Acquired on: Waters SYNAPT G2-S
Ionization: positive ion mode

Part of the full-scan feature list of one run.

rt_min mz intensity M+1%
7.06 117.055 4.7e2 -
7.07 311.122 7.9e2 -
7.07 132.102 6.1e2 -
7.07 327.096 4.6e2 -
7.09 296.066 1.8e3 -
7.09 147.077 8.6e2 -
7.09 170.081 7.4e2 -
7.09 180.102 6.7e2 -
7.09 138.022 5.4e2 -
7.09 271.129 5.4e2 -
7.11 187.108 2.4e3 -
7.11 610.318 1.2e3 32
7.11 395.095 7.2e2 -
7.11 141.103 7.1e2 -
7.11 378.112 6.8e2 -
7.11 114.066 6.5e2 -
7.11 520.118 5.8e2 -
7.11 346.123 4.6e2 -
7.11 217.191 4.6e2 -
7.12 362.217 1.1e3 17
7.12 162.055 7.2e2 -
7.12 213.125 4.7e2 -
7.14 407.184 2.5e3 26
7.14 379.121 1.9e3 14
7.14 332.206 7.2e2 -
7.14 302.182 6.7e2 -
7.16 126.103 1.6e3 -
7.16 332.095 1.3e3 -
7.16 229.131 5.6e2 -
7.16 443.203 5.6e2 -
7.18 109.076 2.1e3 -
7.18 156.077 8.9e2 -
7.18 133.061 7.9e2 -
7.18 318.163 7.0e2 -
7.18 284.331 6.7e2 -
7.18 253.156 6.5e2 -
7.18 313.140 5.3e2 -
7.19 326.171 1.8e3 22
7.19 191.103 1.2e3 -
7.19 210.076 9.5e2 -
7.19 110.072 9.3e2 -
7.19 132.011 7.3e2 -
7.19 153.066 5.2e2 -
7.21 296.160 2.3e3 16
7.21 247.129 1.6e3 -
7.21 393.169 1.3e3 26
7.21 175.083 6.7e2 -
7.21 243.146 5.9e2 -
7.21 198.088 5.4e2 -
7.21 192.033 5.2e2 -
7.21 244.118 5.1e2 -
7.23 201.123 1.3e3 -
7.23 312.164 7.9e2 -
7.23 438.195 5.8e2 -
7.24 175.144 1.1e3 -
7.24 256.082 9.2e2 -
7.24 267.670 6.7e2 -
7.24 199.144 5.9e2 -
7.24 127.087 5.2e2 -
7.24 279.133 4.6e2 -
7.26 227.091 1.1e3 -
7.26 302.087 9.6e2 -
7.26 289.091 7.7e2 -
7.26 239.139 7.6e2 -
7.26 167.070 7.4e2 -
7.26 443.115 7.0e2 -
7.26 331.161 6.5e2 -
7.26 346.125 6.2e2 -
7.26 456.206 5.7e2 -
7.26 134.096 5.5e2 -
7.26 459.089 5.3e2 -
7.29 317.161 2.0e3 -
7.29 280.092 1.7e3 -
7.29 524.236 1.7e3 23
7.29 289.116 1.5e3 -
7.29 342.139 1.4e3 -
7.29 305.090 1.2e3 31
7.29 377.146 1.0e3 -
7.29 267.725 7.7e2 -
7.29 236.059 7.2e2 -
7.29 267.591 6.8e2 -
7.29 162.077 5.5e2 -
7.31 184.074 1.7e3 -
7.31 267.223 5.5e2 -
7.32 426.197 9.5e2 -
7.32 324.128 9.4e2 -
7.32 267.710 7.1e2 -
7.32 345.176 6.4e2 -
7.32 118.087 5.1e2 -
7.34 233.149 1.4e3 -
7.34 326.117 7.1e2 -
7.34 267.616 6.4e2 -
7.36 292.102 1.6e3 17
7.36 127.039 1.6e3 -
7.36 360.150 1.5e3 -
7.36 330.191 1.1e3 -
7.36 442.098 1.1e3 -
7.36 197.045 7.3e2 -
7.36 260.124 7.3e2 -
7.36 348.069 7.0e2 -
